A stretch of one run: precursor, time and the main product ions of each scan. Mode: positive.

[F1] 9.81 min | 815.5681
- 99.0814|2
- 117.0917|4
- 157.1075|2
- 157.1208|2
- 175.1343|3
- 186.1251|3
- 233.1754|2
- 244.1667|2
- 313.2000|1
- 331.2106|1
- 389.2541|4
- 447.2953|6
- 505.3391|5
- 563.3812|5
- 621.4241|5
- 622.4233|1
- 679.4631|4
- 680.4672|1
- 737.5116|3
- 738.5129|2
- 795.5516|2
- 815.5690|100

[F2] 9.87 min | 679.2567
- 337.1057|51
- 338.1105|10
- 365.1385|100
- 366.1422|21

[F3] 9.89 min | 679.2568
- 337.1066|45
- 338.1104|11
- 365.1381|100
- 366.1414|20

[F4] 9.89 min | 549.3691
- 154.0563|25
- 155.0792|41
- 174.0755|46
- 203.0957|47
- 204.0907|33
- 232.1194|31
- 233.0776|28
- 233.1136|28
- 247.0506|23
- 249.0646|37
- 261.1402|39
- 262.1520|24
- 290.1569|23
- 307.1011|36
- 337.1050|81
- 338.1111|39
- 365.1542|24
- 481.2316|26
- 505.3374|29
- 546.4190|25
- 547.4356|24
- 549.3685|100

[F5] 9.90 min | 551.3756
- 99.0806|8
- 154.0596|7
- 155.0794|8
- 174.0728|17
- 175.0686|12
- 203.0914|11
- 207.0172|6
- 209.0301|6
- 232.1123|14
- 247.0465|14
- 249.0652|21
- 307.1061|13
- 365.1432|15
- 389.2525|8
- 423.1922|10
- 425.1859|8
- 447.2966|17
- 481.2407|6
- 548.6908|6
- 549.3752|20
- 549.6989|10
- 551.3722|100

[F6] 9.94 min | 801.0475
- 87.0432|7
- 99.0809|6
- 108.0878|4
- 115.0767|5
- 117.0913|9
- 157.1225|6
- 175.1346|8
- 186.1248|4
- 200.1250|4
- 233.1761|5
- 389.2545|6
- 417.2472|3
- 447.2946|7
- 505.3353|7
- 563.3770|5
- 621.4236|6
- 679.4622|5
- 737.5055|5
- 738.5109|3
- 795.5444|5
- 799.5394|9
- 801.0459|100

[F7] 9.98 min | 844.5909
- 99.0808|3
- 115.0757|2
- 117.0917|4
- 157.1062|2
- 157.1216|3
- 175.1351|5
- 186.1234|2
- 215.1484|2
- 233.1771|3
- 331.2132|3
- 389.2522|4
- 447.2970|6
- 505.3413|6
- 563.3801|5
- 564.3840|2
- 621.4213|6
- 622.4258|2
- 679.4645|4
- 737.5051|3
- 738.5149|2
- 795.5522|3
- 844.5895|100

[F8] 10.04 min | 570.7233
- 174.0734|9
- 175.0709|6
- 203.1119|20
- 209.0328|4
- 232.1154|9
- 247.0492|5
- 249.0626|9
- 249.1021|4
- 261.1369|5
- 347.1750|4
- 389.2488|4
- 405.2168|5
- 447.2950|7
- 463.2628|4
- 481.2345|4
- 505.3391|7
- 563.3792|8
- 568.0479|12
- 568.3818|16
- 568.7161|88
- 569.0523|67
- 570.7225|100

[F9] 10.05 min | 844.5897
- 99.0809|2
- 117.0917|5
- 157.1061|3
- 157.1221|3
- 175.1340|5
- 186.1254|3
- 215.1463|2
- 233.1761|2
- 389.2538|5
- 447.2949|6
- 448.2981|2
- 505.3395|6
- 563.3801|6
- 564.3819|2
- 621.4210|6
- 622.4253|2
- 679.4648|5
- 680.4703|2
- 737.5075|4
- 738.5108|2
- 795.5485|3
- 844.5892|100

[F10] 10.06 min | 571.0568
- 155.0799|4
- 174.0733|12
- 175.0719|4
- 203.0964|6
- 204.0910|6
- 209.0312|5
- 232.1142|6
- 247.0483|4
- 249.0614|8
- 307.1043|5
- 365.1489|4
- 389.2506|6
- 423.1921|5
- 447.2963|5
- 481.2325|4
- 505.3369|6
- 539.2748|4
- 563.3783|5
- 568.7174|11
- 569.0536|14
- 569.3871|6
- 571.0565|100

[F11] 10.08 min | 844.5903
- 99.0807|2
- 117.0912|5
- 157.1040|4
- 157.1209|2
- 175.1340|4
- 186.1255|4
- 215.1485|2
- 233.1759|2
- 331.2131|2
- 389.2530|5
- 447.2964|6
- 505.3367|6
- 563.3815|6
- 564.3838|2
- 621.4209|7
- 622.4262|2
- 679.4666|6
- 680.4672|2
- 737.5065|4
- 738.5086|2
- 795.5520|4
- 844.5897|100

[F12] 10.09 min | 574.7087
- 174.0726|41
- 175.0739|20
- 203.0945|20
- 207.0153|16
- 209.0326|28
- 211.0275|23
- 232.1167|16
- 247.0507|24
- 249.0642|44
- 251.0610|19
- 307.1037|26
- 337.1086|21
- 365.1461|24
- 389.2513|18
- 447.2966|21
- 481.2374|14
- 505.3365|24
- 563.3801|31
- 571.0533|23
- 571.3928|100
- 571.7222|43
- 572.0539|24

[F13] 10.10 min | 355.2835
- 105.0345|6
- 353.2689|5
- 355.2857|100

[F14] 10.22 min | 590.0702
- 115.0777|2
- 117.0913|3
- 155.0783|3
- 174.0734|5
- 175.1314|3
- 203.0939|6
- 204.0905|4
- 209.0319|3
- 232.1153|4
- 233.1141|2
- 247.0448|3
- 249.0643|5
- 261.1359|2
- 307.1056|2
- 389.2527|5
- 423.1949|3
- 447.2957|6
- 505.3373|5
- 563.3809|5
- 588.0600|5
- 588.3924|4
- 590.0695|100

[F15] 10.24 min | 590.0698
- 155.0791|3
- 174.0730|9
- 175.0706|4
- 203.0946|6
- 209.0335|3
- 232.1151|7
- 247.0475|3
- 249.0642|5
- 261.1357|2
- 262.1315|2
- 307.1047|4
- 365.1469|3
- 389.2505|5
- 423.1900|2
- 438.2929|2
- 447.2954|7
- 467.3105|3
- 505.3366|5
- 563.3784|4
- 588.0594|5
- 588.3984|3
- 590.0698|100

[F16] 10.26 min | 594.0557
- 155.0787|7
- 174.0723|20
- 203.0942|9
- 207.0191|7
- 209.0329|14
- 211.0273|7
- 232.1153|7
- 247.0473|13
- 249.0628|16
- 261.1355|7
- 307.1074|14
- 365.1498|9
- 423.1902|7
- 447.2972|8
- 481.2321|11
- 505.3397|9
- 539.2733|8
- 563.3779|16
- 590.4036|33
- 590.7397|100
- 591.0735|43
- 591.4081|21

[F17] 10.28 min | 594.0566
- 174.0727|25
- 175.0684|9
- 203.0936|19
- 207.0188|7
- 209.0332|16
- 232.1137|11
- 247.0488|14
- 249.0625|20
- 251.0588|9
- 261.1373|9
- 307.1061|12
- 365.1490|11
- 423.1882|11
- 447.2946|8
- 481.2345|13
- 505.3431|10
- 539.2751|10
- 563.3782|16
- 590.4048|26
- 590.7370|100
- 591.0726|58
- 591.4063|19

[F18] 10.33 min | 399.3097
- 115.9626|5
- 116.9711|4
- 133.9760|4
- 172.1705|4
- 199.0715|3
- 396.4221|29
- 397.2993|4
- 397.3450|4
- 397.4278|21
- 399.3110|100

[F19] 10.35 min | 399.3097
- 105.0357|3
- 115.9657|4
- 117.9592|2
- 133.9766|3
- 144.1367|10
- 149.0595|5
- 197.0151|6
- 215.0270|4
- 396.4212|37
- 397.4265|21
- 399.3101|100

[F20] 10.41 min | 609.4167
- 117.0916|5
- 155.0781|4
- 174.0720|8
- 175.1351|3
- 203.0930|6
- 232.1145|6
- 249.0667|5
- 261.1344|3
- 307.1060|3
- 313.2013|3
- 389.2564|7
- 390.2576|3
- 409.2704|3
- 438.2909|4
- 447.2962|6
- 467.3163|4
- 481.2374|3
- 505.3348|5
- 539.2729|3
- 563.3778|5
- 597.3200|3
- 609.4173|100

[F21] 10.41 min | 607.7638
- 115.0755|29
- 117.0910|43
- 155.0806|36
- 174.0722|57
- 175.1317|38
- 203.0937|100
- 204.0926|34
- 232.1153|54
- 249.0650|32
- 380.2494|32
- 389.2518|72
- 409.2712|41
- 438.2903|31
- 445.2802|28
- 447.2968|86
- 467.3094|39
- 467.8116|31
- 496.3287|31
- 503.3222|34
- 505.3365|68
- 525.3552|29
- 563.3799|79

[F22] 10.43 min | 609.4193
- 115.0760|4
- 117.0910|3
- 174.0723|7
- 203.0939|6
- 209.0331|3
- 232.1164|5
- 247.0494|3
- 249.0628|9
- 261.1337|3
- 307.1063|3
- 313.2013|3
- 328.1846|3
- 365.1454|3
- 380.2477|3
- 389.2513|5
- 438.2885|4
- 447.2957|10
- 467.3106|3
- 505.3355|6
- 539.2739|3
- 563.3788|7
- 609.4171|100

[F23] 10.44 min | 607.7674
- 115.0755|31
- 117.0923|30
- 155.0791|52
- 157.1046|26
- 174.0735|67
- 175.1335|42
- 203.0931|95
- 204.0917|41
- 232.1148|100
- 249.0646|43
- 261.1355|41
- 262.1336|25
- 331.2112|26
- 371.2400|29
- 380.2491|37
- 389.2544|46
- 409.2687|27
- 423.1919|24
- 447.2961|69
- 467.3152|44
- 505.3354|48
- 563.3821|65

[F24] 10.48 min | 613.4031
- 174.0723|31
- 175.0707|15
- 203.0938|22
- 204.0926|10
- 209.0318|16
- 232.1140|18
- 247.0473|15
- 249.0636|22
- 261.1356|12
- 307.1047|16
- 365.1475|17
- 423.1908|12
- 447.2962|13
- 481.2310|13
- 505.3392|15
- 539.2755|10
- 563.3784|22
- 609.7521|58
- 610.0870|100
- 610.4203|62
- 610.7537|20
- 611.0890|10

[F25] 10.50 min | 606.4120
- 117.0913|54
- 155.0796|50
- 157.1041|25
- 174.0733|89
- 175.1322|35
- 203.0945|77
- 204.0912|30
- 232.1149|68
- 233.1122|27
- 233.1754|25
- 249.0634|38
- 261.1364|44
- 290.1568|32
- 380.2473|41
- 389.2549|66
- 409.2735|35
- 438.2913|55
- 447.2973|100
- 448.2972|25
- 467.3122|50
- 505.3340|61
- 563.3785|55

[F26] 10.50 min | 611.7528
- 174.0727|7
- 232.1163|4
- 249.0625|6
- 505.3372|4
- 563.3821|5
- 608.7465|5
- 609.0803|6
- 609.4167|89
- 609.7513|100
- 610.0855|50

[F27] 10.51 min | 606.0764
- 117.0906|50
- 155.0803|36
- 174.0722|81
- 175.0713|32
- 175.1346|39
- 203.0928|65
- 204.0909|28
- 232.1153|64
- 233.1142|26
- 249.0631|34
- 261.1363|36
- 371.2445|31
- 380.2458|30
- 380.7504|36
- 389.2542|63
- 409.2679|50
- 438.2928|45
- 447.2952|100
- 448.2991|29
- 467.3105|41
- 505.3379|63
- 563.3787|54

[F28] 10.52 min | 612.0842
- 174.0726|6
- 203.0941|4
- 209.0338|4
- 232.1160|6
- 249.0646|5
- 365.1474|4
- 447.2958|4
- 505.3351|4
- 609.4166|96
- 609.7516|100
- 610.0865|59
- 610.4197|26

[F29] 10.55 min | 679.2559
- 337.1054|40
- 338.1090|7
- 365.1374|100
- 366.1439|17

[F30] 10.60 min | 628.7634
- 87.0442|4
- 115.0756|6
- 117.0922|8
- 174.0713|9
- 186.1245|4
- 203.0929|7
- 232.1137|8
- 233.1756|4
- 313.2016|4
- 317.1703|9
- 331.2072|4
- 389.2558|6
- 409.2687|7
- 438.2897|8
- 445.2777|7
- 447.2913|11
- 467.3167|4
- 503.3153|5
- 505.3361|12
- 563.3799|9
- 621.4219|9
- 628.7645|100

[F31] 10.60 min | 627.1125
- 99.0806|5
- 115.0752|10
- 117.0919|14
- 174.0734|9
- 203.0934|7
- 233.1772|9
- 331.2093|6
- 380.2486|9
- 389.2507|10
- 409.2688|13
- 438.2897|8
- 445.2787|6
- 447.2931|17
- 467.3158|6
- 496.3259|7
- 505.3421|14
- 542.0128|12
- 563.3820|11
- 621.4245|8
- 623.0408|12
- 624.0364|100
- 625.0372|14

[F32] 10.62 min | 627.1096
- 115.0763|12
- 117.0913|23
- 175.1343|17
- 203.0931|10
- 313.1998|10
- 371.2412|9
- 380.2478|15
- 387.2372|9
- 389.2527|26
- 409.2706|22
- 409.7707|11
- 438.2881|18
- 447.2940|24
- 467.3119|12
- 496.3292|10
- 505.3383|20
- 563.3782|22
- 621.4243|26
- 622.4291|9
- 623.0326|14
- 624.0370|100
- 625.0339|19

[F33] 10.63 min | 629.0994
- 117.0903|6
- 174.0720|5
- 175.1339|4
- 186.1237|3
- 232.1142|3
- 249.0639|3
- 313.1998|3
- 331.2103|4
- 380.2480|4
- 389.2535|8
- 409.2729|4
- 438.2905|6
- 447.2961|11
- 467.3110|6
- 505.3321|6
- 525.3569|4
- 563.3787|6
- 621.4221|7
- 626.7556|3
- 627.0991|4
- 627.4272|3
- 629.0989|100

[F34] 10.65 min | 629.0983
- 115.0756|4
- 117.0911|7
- 174.0730|5
- 175.0721|3
- 175.1332|4
- 203.0940|5
- 232.1147|4
- 249.0639|4
- 380.2478|5
- 389.2518|8
- 409.2682|5
- 438.2921|6
- 438.7882|3
- 447.2952|11
- 448.2969|3
- 467.3105|6
- 505.3375|9
- 563.3771|7
- 564.3826|4
- 621.4189|8
- 622.4269|3
- 629.0990|100

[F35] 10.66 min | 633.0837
- 155.0789|15
- 174.0715|38
- 175.0702|12
- 203.0925|17
- 209.0308|12
- 232.1134|16
- 247.0498|18
- 249.0638|23
- 261.1362|14
- 307.1034|19
- 365.1480|16
- 423.1895|18
- 447.2986|17
- 481.2303|13
- 505.3372|14
- 539.2740|13
- 563.3858|20
- 597.3138|13
- 621.4240|19
- 629.4335|86
- 629.7693|100
- 630.1026|50

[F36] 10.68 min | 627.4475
- 117.0918|62
- 155.0801|30
- 174.0739|43
- 175.1340|44
- 203.0939|49
- 232.1144|47
- 331.2080|29
- 371.2419|35
- 380.2479|28
- 389.2534|82
- 409.2683|54
- 438.2919|60
- 447.2942|93
- 448.2965|31
- 467.3110|39
- 496.3316|48
- 505.3374|82
- 525.3509|35
- 563.3800|59
- 621.4238|75
- 622.4252|29
- 624.0392|100

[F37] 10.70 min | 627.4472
- 117.0913|71
- 155.0788|30
- 174.0735|42
- 175.1330|41
- 186.1248|33
- 203.0936|44
- 232.1147|35
- 261.1358|27
- 313.1999|32
- 380.2488|40
- 389.2511|68
- 409.2684|44
- 438.2904|45
- 447.2949|100
- 467.3126|56
- 496.3344|44
- 505.3362|78
- 506.3420|28
- 563.3805|60
- 621.4210|61
- 622.4263|35
- 624.0356|81

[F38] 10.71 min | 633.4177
- 155.0803|35
- 174.0721|100
- 175.0704|47
- 203.0942|46
- 209.0326|43
- 232.1142|56
- 233.1131|32
- 247.0487|41
- 249.0628|78
- 261.1355|34
- 307.1068|41
- 365.1478|36
- 423.1901|40
- 447.2970|39
- 481.2300|36
- 505.3374|40
- 563.3799|38
- 597.3184|32
- 621.4240|49
- 629.7692|83
- 630.1050|69
- 630.4371|32

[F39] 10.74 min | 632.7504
- 174.0741|14
- 175.0693|5
- 203.0933|10
- 209.0326|7
- 232.1160|8
- 247.0477|6
- 249.0629|12
- 261.1348|5
- 307.1053|7
- 365.1486|8
- 423.1898|7
- 447.2950|5
- 481.2308|6
- 505.3387|8
- 563.3809|7
- 621.4210|8
- 628.7648|5
- 629.0993|47
- 629.4340|100
- 629.7666|56
- 630.1000|18
- 630.4338|5

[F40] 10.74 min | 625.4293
- 477.9896|4
- 540.0079|11
- 622.0316|100
- 623.0339|23

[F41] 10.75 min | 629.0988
- 99.0799|3
- 117.0916|5
- 174.0733|5
- 175.1331|4
- 203.0946|6
- 232.1152|5
- 249.0641|3
- 313.1996|4
- 351.2284|3
- 380.2477|4
- 389.2518|9
- 409.2673|5
- 423.1920|3
- 438.2916|5
- 447.2939|10
- 467.3104|5
- 496.3339|3
- 505.3368|9
- 525.3556|3
- 563.3798|8
- 621.4207|10
- 629.0993|100

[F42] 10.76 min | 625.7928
- 117.0918|7
- 174.0737|5
- 203.0928|4
- 313.1997|4
- 380.2473|5
- 389.2534|9
- 409.2697|5
- 438.2899|5
- 447.2953|12
- 467.3101|4
- 477.9911|5
- 496.3357|4
- 505.3363|9
- 540.0065|11
- 541.0110|9
- 563.3812|9
- 621.4222|8
- 622.0316|59
- 623.0344|100
- 624.0371|17

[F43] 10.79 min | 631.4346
- 174.0726|5
- 563.3816|4
- 621.4194|4
- 628.7652|90
- 629.0996|100
- 629.4329|58
- 629.7692|24

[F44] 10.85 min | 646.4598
- 115.0757|46
- 117.0920|75
- 174.0727|36
- 175.1347|60
- 313.2001|36
- 337.1055|100
- 371.2412|35
- 380.2452|38
- 387.2386|38
- 389.2540|89
- 409.2697|45
- 438.2904|60
- 447.2945|89
- 467.3096|40
- 496.3333|40
- 496.8354|36
- 503.3229|46
- 505.3372|88
- 525.3478|42
- 561.3576|35
- 563.3824|49
- 621.4254|80

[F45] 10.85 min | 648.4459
- 117.0901|6
- 175.1335|5
- 203.0944|5
- 232.1168|5
- 233.1744|6
- 313.1989|4
- 337.1059|31
- 338.1093|4
- 380.2454|7
- 389.2523|12
- 409.2670|8
- 438.2886|8
- 445.2777|5
- 447.2964|12
- 467.3107|5
- 496.3310|6
- 505.3345|11
- 525.3586|5
- 563.3785|6
- 621.4226|13
- 622.4267|4
- 648.4468|100

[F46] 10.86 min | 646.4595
- 115.0760|43
- 117.0910|74
- 157.1038|34
- 157.1232|34
- 174.0716|43
- 175.1333|55
- 186.1253|53
- 203.0943|42
- 232.1142|37
- 313.1995|35
- 337.1042|61
- 380.2504|48
- 389.2533|89
- 409.2666|61
- 438.2903|71
- 447.2960|100
- 467.3155|48
- 496.3335|44
- 505.3389|90
- 554.3738|43
- 563.3781|97
- 621.4200|75

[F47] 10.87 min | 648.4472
- 117.0914|6
- 174.0717|5
- 175.1330|6
- 232.1152|4
- 233.1766|4
- 313.1989|3
- 337.1055|18
- 351.2252|4
- 365.1479|4
- 380.2484|5
- 389.2516|8
- 409.2716|7
- 438.2903|9
- 438.7909|5
- 447.2942|15
- 467.3107|7
- 496.3318|5
- 496.8334|4
- 505.3337|11
- 563.3794|9
- 621.4193|10
- 648.4461|100

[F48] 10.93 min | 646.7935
- 99.0813|27
- 117.0910|62
- 174.0731|32
- 175.1333|47
- 186.1247|31
- 233.1745|27
- 313.2023|32
- 331.2099|27
- 380.2473|53
- 389.2534|73
- 409.2701|67
- 438.2903|53
- 438.7906|28
- 447.2950|100
- 467.3118|49
- 467.8143|29
- 496.3329|40
- 505.3366|79
- 506.3427|30
- 525.3548|27
- 563.3786|79
- 621.4227|79

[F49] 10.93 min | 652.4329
- 174.0732|22
- 203.0943|18
- 209.0339|13
- 232.1144|22
- 249.0648|21
- 261.1360|12
- 307.1054|15
- 337.1055|59
- 338.1119|15
- 365.1484|16
- 423.1895|13
- 447.2942|13
- 505.3351|15
- 539.2777|11
- 563.3823|19
- 597.3170|11
- 621.4237|19
- 648.4502|18
- 648.7808|78
- 649.1144|100
- 649.4499|43
- 649.7833|15

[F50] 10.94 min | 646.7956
- 117.0910|57
- 174.0735|27
- 175.1337|38
- 186.1253|24
- 203.0937|24
- 233.1749|25
- 313.1983|28
- 337.1058|26
- 380.2482|47
- 389.2516|72
- 409.2682|56
- 438.2910|52
- 447.2963|100
- 448.2994|26
- 467.3100|54
- 467.8152|26
- 496.3330|34
- 505.3375|75
- 525.3545|25
- 563.3768|74
- 621.4216|63
- 622.4238|26

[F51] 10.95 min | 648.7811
- 117.0917|7
- 175.1333|8
- 313.2007|5
- 337.1063|11
- 380.2480|9
- 389.2523|13
- 409.2690|12
- 409.7730|6
- 438.2896|11
- 438.7935|7
- 447.2952|18
- 467.3129|10
- 496.3320|7
- 496.8342|5
- 505.3371|16
- 506.3402|5
- 525.3522|6
- 563.3801|15
- 564.3854|5
- 621.4208|15
- 622.4229|6
- 648.7812|100

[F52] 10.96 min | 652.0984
- 174.0724|9
- 175.0701|4
- 203.0938|9
- 209.0303|5
- 232.1154|7
- 247.0489|6
- 249.0643|7
- 307.1064|7
- 337.1051|18
- 365.1474|6
- 423.1885|4
- 447.2949|4
- 505.3379|5
- 539.2766|6
- 563.3801|7
- 621.4200|8
- 648.1114|7
- 648.4458|72
- 648.7801|100
- 649.1153|57
- 649.4510|17
- 649.7823|7

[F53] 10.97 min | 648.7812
- 99.0811|6
- 117.0912|10
- 174.0727|6
- 175.1341|7
- 203.0940|6
- 313.2030|6
- 337.1053|12
- 371.2433|6
- 380.2473|7
- 389.2524|15
- 409.2685|12
- 409.7697|6
- 438.2892|10
- 447.2946|17
- 467.3105|13
- 467.8128|6
- 496.3316|9
- 505.3348|15
- 525.3534|8
- 563.3810|15
- 621.4203|13
- 648.7811|100

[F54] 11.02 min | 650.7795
- 337.1064|10
- 447.2919|4
- 621.4205|5
- 648.1120|88
- 648.4467|100
- 648.7812|60
- 649.1157|25

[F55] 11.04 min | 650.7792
- 337.1057|9
- 648.1116|89
- 648.4462|100
- 648.7803|58
- 649.1154|26

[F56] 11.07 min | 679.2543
- 337.1045|42
- 338.1092|7
- 365.1367|100
- 366.1412|24

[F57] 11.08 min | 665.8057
- 99.0802|41
- 115.0754|50
- 117.0911|80
- 157.1236|49
- 175.1335|100
- 203.0920|50
- 233.1753|55
- 261.1327|39
- 387.2369|60
- 389.2484|73
- 409.2694|59
- 438.2857|42
- 445.2809|42
- 447.2920|97
- 467.3082|57
- 467.8145|43
- 496.3300|53
- 503.3199|52
- 505.3355|92
- 525.3494|50
- 563.3752|68
- 621.4208|88

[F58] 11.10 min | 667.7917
- 115.0754|8
- 117.0903|8
- 157.1227|5
- 174.0729|6
- 175.1350|6
- 203.0926|6
- 232.1138|6
- 313.1982|6
- 380.2457|5
- 389.2525|8
- 409.2649|6
- 438.2941|8
- 438.7900|6
- 445.2778|9
- 447.2917|13
- 467.3160|10
- 505.3362|12
- 525.3506|8
- 563.3791|10
- 619.4074|6
- 621.4194|8
- 667.7935|100

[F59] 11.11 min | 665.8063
- 115.0758|42
- 117.0915|64
- 157.1031|35
- 175.1336|60
- 186.1242|45
- 261.1375|36
- 313.2009|35
- 331.2090|40
- 380.2484|37
- 389.2520|100
- 409.2686|85
- 438.2896|86
- 438.7922|36
- 447.2946|83
- 467.3139|52
- 496.3333|52
- 496.8369|33
- 503.3230|34
- 505.3347|80
- 561.3605|38
- 563.3807|68
- 621.4191|75

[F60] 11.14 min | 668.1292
- 115.0772|7
- 117.0912|14
- 157.1232|6
- 175.1336|11
- 186.1247|11
- 351.2268|8
- 380.2468|11
- 389.2529|16
- 409.2695|10
- 438.2896|15
- 447.2941|23
- 448.2977|7
- 467.3101|16
- 496.3343|9
- 496.8317|7
- 505.3364|12
- 506.3446|6
- 525.3574|7
- 525.8553|7
- 563.3784|16
- 621.4210|16
- 668.1284|100

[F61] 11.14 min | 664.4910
- 115.0759|28
- 117.0916|74
- 157.1218|28
- 175.1335|39
- 186.1262|28
- 233.1747|42
- 313.1989|28
- 331.2106|27
- 351.2283|28
- 380.2458|34
- 389.2507|93
- 409.2686|64
- 409.7705|29
- 438.2908|53
- 447.2938|100
- 467.3075|50
- 467.8132|37
- 496.3349|51
- 505.3381|83
- 525.3544|36
- 563.3773|80
- 621.4191|75

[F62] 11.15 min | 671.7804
- 155.0804|12
- 174.0728|19
- 203.0925|11
- 232.1142|12
- 233.1109|7
- 247.0487|9
- 249.0605|7
- 261.1353|7
- 307.1059|9
- 365.1458|10
- 423.1919|7
- 481.2337|8
- 505.3362|8
- 539.2699|7
- 563.3837|11
- 597.3171|7
- 621.4193|12
- 667.8080|10
- 668.1279|100
- 668.4623|80
- 668.7960|36
- 669.1295|10

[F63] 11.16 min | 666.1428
- 115.0749|29
- 117.0909|72
- 157.1050|29
- 157.1224|34
- 175.1336|49
- 233.1751|33
- 313.2008|34
- 331.2114|30
- 380.2472|43
- 389.2534|70
- 409.2687|55
- 438.2909|70
- 447.2944|100
- 467.3108|59
- 467.8147|32
- 496.3324|36
- 496.8349|30
- 505.3358|93
- 525.3533|40
- 563.3784|81
- 621.4208|82
- 622.4224|30

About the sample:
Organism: Homo sapiens
Instrument: maXis
Preparation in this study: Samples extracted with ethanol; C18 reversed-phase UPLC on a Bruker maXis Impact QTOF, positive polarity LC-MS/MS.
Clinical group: healthy late preterm infant
Material: feces
Method: C18 RP-UPLC maXis Impact positive mode
